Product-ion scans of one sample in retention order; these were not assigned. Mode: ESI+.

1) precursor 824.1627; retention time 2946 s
m/z (Th),abundance
102.0620,47
184.0971,44
441.0911,16
457.7860,19
484.9261,22
495.4801,19
525.7751,36
526.0831,21
551.5370,17
552.9520,89
554.9460,13
575.8020,18
584.9221,100
585.2941,18
620.9300,17
728.7770,12
765.6740,13
800.9340,33

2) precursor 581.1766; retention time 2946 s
m/z (Th),abundance
197.0650,32
198.0240,33
353.7290,43
382.0310,72
395.2720,10
396.7080,12
397.0220,8
397.9471,18
411.1041,42
412.1721,31
423.7470,100
424.3510,11
462.0450,15
465.9611,87
507.8500,41
521.9451,8
547.3850,10
550.1120,23

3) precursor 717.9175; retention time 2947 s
m/z (Th),abundance
184.0440,49
384.9061,46
386.8020,42
401.6720,55
428.6640,69
470.8400,100
484.7421,50
485.9370,44
495.7361,61
512.7101,100
513.0380,93
516.8320,54
523.6250,57
523.9380,66
537.9280,48
551.8380,44
581.0580,59
607.9600,86

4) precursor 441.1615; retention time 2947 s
m/z (Th),abundance
88.0770,4
99.0070,100
102.0761,14
109.1090,3
123.0900,2
152.9790,2
158.9041,3
201.9420,3
265.2671,2
267.1690,2
352.0890,32
353.0000,2
356.7260,14
357.2570,4
358.6981,3
370.6800,13
381.2050,6
398.7280,5

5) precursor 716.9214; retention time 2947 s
m/z (Th),abundance
384.7920,47
385.7940,77
399.7810,29
400.7840,28
426.8140,45
427.8120,42
442.9120,35
469.8650,67
484.7440,41
511.7930,100
512.2371,27
515.5991,34
523.0440,32
543.9131,31
565.0181,29
565.8770,31
579.8651,54
607.0430,36

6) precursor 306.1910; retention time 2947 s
m/z (Th),abundance
54.8980,9
57.0150,8
68.9650,4
71.0041,3
73.0560,8
74.0090,4
80.8700,3
88.1020,49
98.9940,100
162.0520,4
176.0261,3
193.1600,4
219.9271,4
226.9410,3
230.7820,4
244.9581,3
247.2880,4
264.0660,9

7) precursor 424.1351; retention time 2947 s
m/z (Th),abundance
54.9080,5
57.0201,6
58.8980,7
88.0690,9
89.0920,9
99.0080,100
133.1030,9
156.9721,5
188.0780,5
209.0750,6
352.1400,5
353.9690,24
355.9340,9
365.4120,4
371.4010,6
381.9310,4
382.4710,5
407.2241,8

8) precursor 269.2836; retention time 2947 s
m/z (Th),abundance
54.9321,31
56.9201,11
68.9930,7
71.0790,5
80.9980,6
83.0641,8
85.0670,3
95.0710,2
97.1090,5
98.9981,100
125.0490,2
185.0311,3
195.0280,3
208.9190,3
213.1490,6

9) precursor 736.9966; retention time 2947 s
m/z (Th),abundance
74.0700,7
88.0841,17
102.1080,100
356.7610,17
384.3900,8
384.7230,11
438.4580,5
468.6960,15
469.0220,21
483.8421,18
510.8351,14
525.4670,8
525.9920,34
542.7780,5
552.9270,54
585.0690,15
619.7610,11
658.9410,16

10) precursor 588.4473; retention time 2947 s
m/z (Th),abundance
88.0921,100
111.1260,8
158.9830,6
264.3000,7
281.3390,6
335.0520,14
356.7920,12
391.3100,5
407.3240,5
424.6930,9
425.4580,7
439.6800,6
440.9341,7
475.5080,8
525.1220,11
528.4161,18
553.5960,7
573.5410,12

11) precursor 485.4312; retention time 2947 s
m/z (Th),abundance
58.9670,82
84.0251,7
101.0210,7
102.0971,100
126.1260,6
133.1771,10
198.8881,6
201.9860,19
227.1250,10
284.2401,16
357.9960,16
359.7920,7
380.3491,9
401.1080,20
401.6501,26
443.3990,15
467.3980,7
468.3511,10

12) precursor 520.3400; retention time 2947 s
m/z (Th),abundance
59.9200,6
86.0910,12
87.9980,34
104.1340,65
148.9540,10
158.9971,6
166.9720,11
184.0500,100
221.1580,6
299.0470,25
299.8390,8
300.1910,7
346.0291,9
360.0530,7
416.0020,5
419.4901,6
429.3380,7
502.2560,13

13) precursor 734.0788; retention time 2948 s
m/z (Th),abundance
100.0780,11
102.0720,100
184.0750,57
384.7240,16
426.8870,14
453.8421,12
467.6930,13
468.9250,30
483.6970,20
484.9250,11
510.8920,30
511.9641,17
542.6990,20
605.9771,15
610.9091,13
616.8311,15
619.0360,15
726.5001,11

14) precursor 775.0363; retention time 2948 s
m/z (Th),abundance
314.2501,49
315.3420,100
383.8210,46
399.8070,13
425.7770,62
440.7751,20
467.8600,57
483.0311,16
509.9140,88
510.7561,13
513.8541,72
514.8021,16
525.8800,27
541.8221,54
577.9740,59
590.9360,29
604.9951,38
715.0690,61

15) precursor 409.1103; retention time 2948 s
m/z (Th),abundance
56.9771,13
69.0120,7
71.0260,6
101.1231,10
111.0020,10
123.0610,7
134.0580,7
217.1581,7
228.9850,87
270.8380,45
271.2060,39
285.0370,8
348.9550,11
352.9860,13
353.3660,8
356.8470,7
382.6770,8
409.1110,100

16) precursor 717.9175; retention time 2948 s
m/z (Th),abundance
184.0530,100
384.8750,39
401.8930,40
428.7281,60
470.7901,41
471.6880,57
475.6821,42
485.7930,77
496.7581,43
499.9850,37
513.9030,96
516.8680,40
517.8390,45
523.9150,37
524.7230,70
525.0640,50
525.6641,55
701.9951,37

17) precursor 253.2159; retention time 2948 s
m/z (Th),abundance
55.0240,21
56.9761,63
81.0910,26
83.0200,15
84.9971,26
96.9930,18
98.9410,69
107.1421,19
109.0800,39
121.0950,13
123.1000,41
137.0520,19
141.1200,71
179.1181,30
197.0851,88
216.9801,15
229.0570,22
253.2170,100

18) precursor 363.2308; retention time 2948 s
m/z (Th),abundance
56.9361,37
95.0190,3
102.0630,90
123.1270,2
148.9070,100
181.9240,2
218.0720,3
251.0860,14
278.9601,3
285.2200,3
293.1311,3

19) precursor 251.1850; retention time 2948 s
m/z (Th),abundance
56.9801,44
59.0030,100
60.0280,42
88.0491,10
98.9800,14
100.9470,10
102.0571,67
136.0530,9
139.0681,10
150.0110,11
154.1040,17
191.1241,11
195.9360,10
207.1641,9
223.9620,13
224.2650,18
234.0680,24
235.2080,66

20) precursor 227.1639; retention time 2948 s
m/z (Th),abundance
54.9660,100
56.9770,2
73.0421,20
83.0360,48
100.0870,2

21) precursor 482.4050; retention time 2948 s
m/z (Th),abundance
57.0500,20
89.0670,100
99.0040,20
100.1200,13
102.0780,48
104.0610,17
133.0630,91
142.0350,42
177.0720,19
283.0850,49
297.2960,15
320.0941,14
354.8641,31
357.8111,18
371.1300,16
380.1180,17
398.9270,44
464.2480,25

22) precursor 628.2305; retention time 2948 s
m/z (Th),abundance
222.2820,59
222.7450,33
223.1420,91
225.0710,91
226.0040,63
226.9661,100
229.1251,59
239.1410,63
240.1380,79
241.2791,70
285.2570,34
295.9870,40
297.0150,41
298.0530,49
355.0751,49
357.3161,69
461.4460,45
539.2610,41

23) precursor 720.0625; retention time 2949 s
m/z (Th),abundance
88.0880,100
385.7190,8
387.2121,8
401.7261,15
404.8911,10
428.4800,8
444.7790,17
468.7630,8
486.7720,10
500.8981,11
512.7280,9
514.9550,24
525.8320,23
529.8530,8
582.8410,9
609.9850,14
629.2831,7
660.0400,14

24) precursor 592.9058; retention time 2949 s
m/z (Th),abundance
184.2300,40
285.1120,34
354.6720,26
384.6500,75
385.1701,26
399.8420,46
402.6790,28
426.7830,100
427.1280,26
444.7661,28
459.8170,31
469.0410,44
482.8551,31
483.8720,59
510.8951,57
512.0250,38
514.7471,26
550.7960,36

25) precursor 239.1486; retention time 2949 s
m/z (Th),abundance
55.0230,23
56.9900,100
69.0820,53
71.0971,38
83.0960,60
97.0741,40
102.1391,74
104.9370,31
109.0591,23
111.0341,26
114.0081,23
121.0710,39
135.1650,22
156.9770,36
165.0350,25
173.0660,20
194.9380,20
223.1050,59

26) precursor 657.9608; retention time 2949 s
m/z (Th),abundance
82.0181,34
407.8870,50
433.0150,27
467.7650,64
474.9870,28
491.8980,39
506.6760,57
507.0641,43
509.9820,35
511.1981,54
533.9911,100
536.9060,30
537.8180,24
552.8280,35
566.6180,26
573.1401,41
615.8320,89
616.1940,34

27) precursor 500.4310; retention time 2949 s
m/z (Th),abundance
58.8910,7
73.9561,100
85.9880,2
88.1021,6
117.0200,10
203.1020,7
285.0360,4
306.2310,5
331.3840,2
379.0760,3
447.4621,2
483.1900,3

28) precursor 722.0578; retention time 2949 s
m/z (Th),abundance
84.9470,4
88.0930,100
88.9690,4
186.7910,3
257.0090,14
369.3270,7
383.1480,3
384.9241,5
400.8681,7
494.8580,6
512.9870,3
587.0040,5
620.7750,4
623.1440,6
645.1180,4
650.1730,4
681.6680,4
704.8320,6

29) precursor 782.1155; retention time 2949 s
m/z (Th),abundance
184.0271,100
356.7210,2
426.7690,2
468.8430,5
510.9380,6
525.8540,9
552.9110,20
585.0291,10
599.4640,3

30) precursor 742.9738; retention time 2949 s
m/z (Th),abundance
184.0491,12
383.7670,15
411.7890,43
426.7300,26
453.8610,42
468.0290,17
468.6500,40
482.9350,18
495.8311,73
509.9900,9
510.8830,62
537.5831,13
538.0080,100
554.1550,13
577.8820,17
619.7010,40
620.0330,33
700.8931,11

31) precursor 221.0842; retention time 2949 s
m/z (Th),abundance
44.9511,5
56.9751,5
58.9481,3
73.0001,18
75.0031,6
89.0510,4
90.9700,15
93.0280,11
99.0170,3
109.0060,3
125.0041,3
137.1450,2
149.0531,100
153.0190,3
162.9880,3
177.0560,5
205.0330,4
209.0010,8

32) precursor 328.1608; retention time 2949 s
m/z (Th),abundance
56.9581,14
71.0270,4
73.0110,14
82.9050,4
84.9500,5
88.1040,8
91.0981,9
99.0311,29
111.0291,5
221.0860,82
223.1941,4
224.9431,35
226.9980,7
230.0430,5
233.0081,5
234.0340,8
239.1360,100
251.1161,8

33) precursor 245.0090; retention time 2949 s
m/z (Th),abundance
54.9561,80
56.0020,16
56.9771,25
70.9641,11
72.9200,15
83.0810,72
97.0171,12
99.0001,100
119.0150,34
122.9101,11
133.1770,13
144.8831,26
146.9450,13
149.0420,14
160.9870,36
162.9440,37
182.9531,17
217.1231,13

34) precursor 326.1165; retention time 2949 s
m/z (Th),abundance
56.9970,5
58.9790,18
70.9560,6
85.0960,5
88.0011,3
89.0381,4
102.0480,2
117.0030,3
121.1620,5
175.0871,2
182.9961,3
223.8330,2
238.2280,2
241.9890,100
265.9571,2
284.0970,2
291.3620,3
309.3300,3

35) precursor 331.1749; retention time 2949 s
m/z (Th),abundance
56.9790,13
70.9930,5
81.0171,10
91.0460,5
99.0301,100
107.9990,8
109.0011,4
117.0390,6
142.0460,4
149.0380,8
160.8890,4
163.0401,3
176.9231,8
228.7910,7
229.1190,7
238.1760,3
271.1590,16
313.2140,11

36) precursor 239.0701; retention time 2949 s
m/z (Th),abundance
56.9470,44
59.0120,16
68.9930,12
72.9891,36
80.9820,19
85.0300,13
89.0510,55
91.0640,68
95.0970,21
102.1300,100
105.0040,48
109.0431,26
123.0310,28
133.0820,20
160.8751,12
183.1041,14
211.0420,15
220.9400,92

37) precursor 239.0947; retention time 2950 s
m/z (Th),abundance
71.0321,16
73.0370,45
82.9681,26
85.1170,21
89.0660,30
91.0540,47
92.1261,35
103.1131,49
105.0381,24
109.9840,22
111.0920,16
130.1100,19
150.0271,15
158.0141,18
163.8931,19
170.1611,33
194.1511,31
222.0390,100

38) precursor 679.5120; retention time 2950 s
m/z (Th),abundance
184.0161,16
209.2591,58
209.9410,15
220.8160,14
228.1400,15
348.1320,14
387.7261,17
435.1630,25
452.3210,18
469.2291,19
470.9231,14
471.9900,17
491.6610,16
511.1861,40
552.6160,13
562.3370,20
661.4771,100
661.8060,51

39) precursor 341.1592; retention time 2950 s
m/z (Th),abundance
56.8980,35
70.9550,10
72.9781,55
74.0770,35
74.9970,12
85.0900,15
88.0440,11
90.9960,68
92.9510,8
95.0230,8
99.1200,100
100.0841,43
102.0500,17
239.8411,8
258.0420,8
325.8530,10
326.1630,7
338.2680,7

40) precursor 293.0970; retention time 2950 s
m/z (Th),abundance
56.9800,11
58.9880,11
66.9480,3
69.0281,3
71.0620,6
101.1050,100
121.1441,3
123.0041,76
134.9261,3
148.9701,14
159.1761,6
187.0861,3
196.9700,13
207.0520,3
226.8851,3
233.0491,6
237.1721,7
275.1290,3

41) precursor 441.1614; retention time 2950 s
m/z (Th),abundance
58.9290,21
60.0350,12
88.1210,100
99.0130,63
100.0160,16
102.0461,21
102.9190,6
117.0770,13
335.0290,9
352.9900,14
355.6820,5
358.1100,14
371.2791,11
371.6540,24
372.0590,19
382.1970,7
399.8970,21
403.8570,8

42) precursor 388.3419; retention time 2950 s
m/z (Th),abundance
56.9300,11
70.9851,17
72.9360,6
88.0560,11
101.0501,21
111.0760,67
129.1050,100
147.0141,51
225.0170,6
226.0401,7
227.1620,8
228.0190,5
241.1830,5
242.1630,6
284.8610,8
354.8661,5
355.1720,19
370.2350,4

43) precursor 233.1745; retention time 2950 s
m/z (Th),abundance
58.9911,60
80.9191,50
93.0481,42
94.9941,53
107.0390,44
121.1370,83
123.1520,52
130.9980,37
134.9631,47
163.1340,44
173.0140,77
175.1010,70
177.1690,59
177.9540,55
187.0460,82
191.0571,79
204.9221,69
215.1940,100

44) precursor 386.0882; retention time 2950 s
m/z (Th),abundance
73.0821,37
74.0300,30
90.9841,23
148.9940,22
167.0590,22
221.0380,41
222.0570,61
225.0250,86
225.9740,85
226.9620,21
228.0040,16
239.0490,47
239.8510,31
240.1650,24
245.0150,16
296.0830,21
299.8960,20
358.0391,100

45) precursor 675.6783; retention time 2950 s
m/z (Th),abundance
147.0471,11
160.9830,8
184.0580,31
355.9240,10
369.3630,100
383.8070,47
397.7291,8
398.7591,22
399.7640,9
425.8650,45
440.8230,17
467.8710,40
482.9600,15
483.5430,6
509.9400,60
524.9200,30
552.0120,83
583.8230,11

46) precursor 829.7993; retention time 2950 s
m/z (Th),abundance
71.0600,3
81.0641,3
94.9760,5
109.0801,4
111.1140,3
121.1170,4
135.0931,2
184.0370,37
254.2450,3
298.9380,5
334.7930,3
339.2610,3
485.1691,2
523.5700,33
524.4490,3
570.6130,100
592.4660,3
646.4200,3

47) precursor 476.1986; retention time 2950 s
m/z (Th),abundance
88.0450,84
142.0480,100
149.0740,46
167.1450,29
168.1161,27
221.0271,34
223.1460,35
225.9510,32
226.9110,38
239.0570,53
240.9980,41
297.2391,27
298.2100,35
299.9041,34
301.8860,31
356.1660,31
370.0451,31
372.1080,81

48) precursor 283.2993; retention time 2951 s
m/z (Th),abundance
54.9110,11
88.0680,39
142.0741,100

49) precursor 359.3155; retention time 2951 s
m/z (Th),abundance
54.9410,9
56.9450,6
71.0030,2
83.1050,4
94.9850,3
99.0721,100
100.0171,41
177.0391,2
225.1990,2
226.0901,5
270.1211,14
341.2890,6

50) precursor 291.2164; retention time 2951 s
m/z (Th),abundance
57.0170,59
58.9240,23
69.0411,9
83.0341,8
85.0270,8
99.0180,8
101.0580,11
105.0090,22
109.1140,7
120.9920,100
123.0950,8
136.9300,8
178.8100,10
189.0891,11
196.9860,37
213.2341,10
215.1420,9
231.0830,11

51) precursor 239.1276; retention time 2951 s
m/z (Th),abundance
44.9610,57
56.9781,30
59.0320,15
70.9580,13
73.0801,50
82.9721,11
84.9810,14
89.0751,36
90.9880,74
95.1330,17
102.0940,92
105.0640,44
107.0230,13
123.0210,20
133.0011,14
164.9031,12
210.9710,12
221.0101,100

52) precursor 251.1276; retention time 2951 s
m/z (Th),abundance
54.9821,3
56.8900,11
58.9431,100
95.0800,8
99.0390,27
109.1250,3
119.0710,3
120.0780,9
122.9971,2
148.8970,17
152.8150,3
153.1280,5
163.0300,3
177.1690,4
191.0180,4
215.1041,2
233.1100,8
251.1301,42

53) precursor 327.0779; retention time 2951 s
m/z (Th),abundance
56.9891,5
72.9500,9
91.0370,13
99.0081,23
132.9670,4
153.0050,6
221.0720,85
225.0240,37
226.2360,5
226.7781,5
230.1000,4
238.2771,7
239.0421,100
241.1551,4
243.8900,4
252.1770,4
310.0130,4
311.1801,4

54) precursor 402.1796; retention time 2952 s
m/z (Th),abundance
72.9790,13
99.0451,100
100.0540,31
148.9910,8
149.9620,9
167.0650,15
171.1241,26
185.0820,12
221.0910,21
222.1830,29
225.0700,45
225.9760,53
226.9130,10
239.0600,27
239.9220,23
296.1090,58
300.0290,25
314.1390,10

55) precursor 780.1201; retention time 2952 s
m/z (Th),abundance
86.0851,14
146.9830,61
184.0800,100
383.1330,16
424.8230,18
466.8911,19
471.7570,13
508.9810,49
523.8721,38
551.0330,82
575.6510,24
582.9171,83
585.8340,12
597.4811,79
597.9460,12
720.0831,17
721.5530,24
762.2081,15

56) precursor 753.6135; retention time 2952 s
m/z (Th),abundance
86.0430,3
102.0471,4
104.0730,2
183.9810,100
184.9750,23
186.0491,11
550.9420,3
570.6320,6

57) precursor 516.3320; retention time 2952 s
m/z (Th),abundance
85.0450,10
86.1210,5
88.0820,100
89.0830,26
90.0470,6
109.0870,9
120.9670,9
147.0090,7
155.1760,6
327.2241,14
329.0850,5
355.1220,23
355.4370,13
355.7750,7
397.4720,5
425.3631,4
457.3910,6
499.4441,12

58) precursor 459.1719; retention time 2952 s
m/z (Th),abundance
73.0200,29
102.0510,21
149.0951,64
149.9131,37
166.9940,100
167.9840,21
221.0211,34
221.8911,44
225.0660,67
226.1170,57
239.1141,59
239.8490,35
240.1690,32
295.9401,27
298.8770,24
299.2610,37
299.9501,68
383.4520,22

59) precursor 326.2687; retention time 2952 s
m/z (Th),abundance
56.9590,16
58.9491,48
71.0920,10
85.0680,7
88.0900,8
89.0001,8
94.9280,6
117.1080,18
121.0660,8
142.1020,6
156.8970,5
165.1281,10
183.0890,7
206.9570,4
242.0960,100
253.0030,4
255.2831,4
284.0270,6

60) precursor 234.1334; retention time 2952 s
m/z (Th),abundance
57.0111,100
81.0430,3
95.0680,6
101.0720,3
107.0550,3
118.0660,5
119.0330,3
121.0081,3
123.0450,8
133.0540,3
134.9960,3
146.9151,4
174.0911,4
175.1560,5
177.1060,4
179.0891,100
217.0600,8
218.0851,4

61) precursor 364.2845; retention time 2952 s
m/z (Th),abundance
56.9040,8
57.9321,2
74.0011,3
85.0490,3
88.0670,100
91.0241,4
103.1130,9
113.0221,2
123.0551,3
145.8930,2
147.0570,2
148.9881,13
150.1101,5
151.0611,3
278.8390,2
322.3560,3
346.8760,3
347.3620,4

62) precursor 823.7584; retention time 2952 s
m/z (Th),abundance
83.0970,15
86.1160,19
102.0510,44
183.9821,100
499.4431,12
523.3450,28
523.7370,16
524.4220,28
535.6550,13
550.5070,43
550.8490,18
551.4620,14
552.4980,17
577.5750,12
578.4460,15
640.7610,34
667.5050,14
710.9700,11

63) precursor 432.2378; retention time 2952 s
m/z (Th),abundance
69.0201,6
73.0820,5
74.0100,9
91.0080,7
98.9560,23
119.0770,100
135.0871,41
148.9950,4
203.1150,4
281.1520,4
309.8850,5
325.7780,5
336.1380,6
343.0780,4
344.4220,8
361.1950,6
361.8500,15
413.8870,6

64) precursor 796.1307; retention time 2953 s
m/z (Th),abundance
102.1281,100
103.0670,27
184.0960,7
317.0780,2
353.2030,3
385.7260,3
441.4780,2
469.7671,4
525.8521,3
526.8060,3
527.3120,3
552.8070,4
553.8530,7
554.1760,6
558.8070,4
584.8721,2
586.1860,7
779.0660,2

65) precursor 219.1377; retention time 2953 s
m/z (Th),abundance
45.9501,4
55.0421,8
55.9550,3
59.0040,4
83.9570,5
100.0041,100
101.0130,9
111.0950,12
112.0290,11
129.0581,4
130.1050,4
154.8540,3
155.1900,3
156.0831,20
160.1061,3
162.0570,4
174.0850,10
203.1031,3

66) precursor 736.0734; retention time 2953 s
m/z (Th),abundance
74.0240,26
88.0450,25
102.1151,100
312.0690,5
382.9230,6
425.6841,8
425.9890,8
445.0570,6
454.8591,8
467.7400,8
471.1820,5
513.1121,7
524.8930,9
551.9041,25
594.6310,6
596.7990,5
658.3251,8
694.3090,5

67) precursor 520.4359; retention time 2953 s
m/z (Th),abundance
74.0400,5
86.0020,5
99.0061,7
103.9620,38
148.9201,8
158.9881,11
176.8860,5
184.0070,100
185.0311,6
240.9500,6
264.1370,15
300.0030,6
337.1650,11
344.8271,5
382.2430,7
383.3490,5
502.4960,6
503.3750,6

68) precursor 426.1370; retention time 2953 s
m/z (Th),abundance
88.0220,8
98.9650,11
101.0011,41
102.1121,11
222.9980,6
228.9480,77
231.0661,7
271.0350,46
289.1290,8
349.2150,12
354.7721,13
355.9240,100
356.9370,5
357.7100,13
369.8750,11
383.8830,60
385.7641,5
409.4071,8

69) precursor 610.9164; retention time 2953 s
m/z (Th),abundance
221.1260,18
222.0300,18
239.2131,20
240.0170,15
284.8920,12
299.0961,26
300.0730,8
355.0100,46
355.4060,11
356.0930,100
416.0590,8
420.0751,7
427.0310,14
441.9021,8
468.4860,9
472.7061,8
510.8740,10
526.8330,10

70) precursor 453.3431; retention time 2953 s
m/z (Th),abundance
85.0900,2
88.9911,3
91.0241,2
102.1290,24
197.2120,3
209.1950,7
210.2070,10
226.0971,4
239.0221,4
301.1110,2
326.2730,4
336.0800,4
355.8860,3
389.7761,2
407.3781,2
417.3020,3
435.3840,31
453.3380,100

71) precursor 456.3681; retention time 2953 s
m/z (Th),abundance
56.9601,29
74.0561,100
81.0000,21
97.0420,20
117.0260,16
131.0801,15
142.1451,20
175.0230,20
214.8550,25
232.0921,15
241.0171,28
264.7830,25
338.8140,16
355.7211,15
356.3640,16
356.7740,28
396.1790,15
438.2220,20

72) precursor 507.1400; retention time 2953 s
m/z (Th),abundance
88.8851,6
102.1421,19
122.9520,62
123.9260,10
334.6660,6
353.4230,10
353.7680,24
354.2570,6
381.7890,100
382.9531,6
395.3600,9
395.9680,21
404.0961,7
412.1301,16
423.1031,7
423.8730,24
465.9481,10
481.8190,8

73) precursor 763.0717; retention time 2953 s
m/z (Th),abundance
88.1140,100
103.0300,22
116.1350,16
184.0180,17
286.1760,35
301.0260,17
327.8140,16
335.0271,16
347.2140,20
385.8380,16
409.1190,18
455.7910,18
482.9471,20
537.6790,18
619.9740,19
629.3310,32
679.0930,18
704.3481,22

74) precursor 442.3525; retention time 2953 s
m/z (Th),abundance
58.9900,28
60.0481,11
88.1031,100
98.9950,65
99.9920,34
111.0220,6
117.0220,9
122.9661,9
181.0861,4
202.0071,6
233.1140,6
277.1970,4
353.1150,33
356.7631,12
372.7840,14
382.2790,7
382.7660,5
399.0871,5

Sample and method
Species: Homo sapiens
MS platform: Orbitrap Eclipse
Study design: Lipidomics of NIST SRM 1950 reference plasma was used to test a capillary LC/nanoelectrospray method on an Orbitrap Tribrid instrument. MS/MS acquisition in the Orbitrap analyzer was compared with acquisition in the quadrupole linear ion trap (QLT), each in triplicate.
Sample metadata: material: plasma (NIST SRM 1950 reference material); method: MS/MS in quadrupole linear ion trap
Title: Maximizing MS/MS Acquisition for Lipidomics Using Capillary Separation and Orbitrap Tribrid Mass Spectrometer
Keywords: lipidomics, nanoLC, tribrid instrument
MassIVE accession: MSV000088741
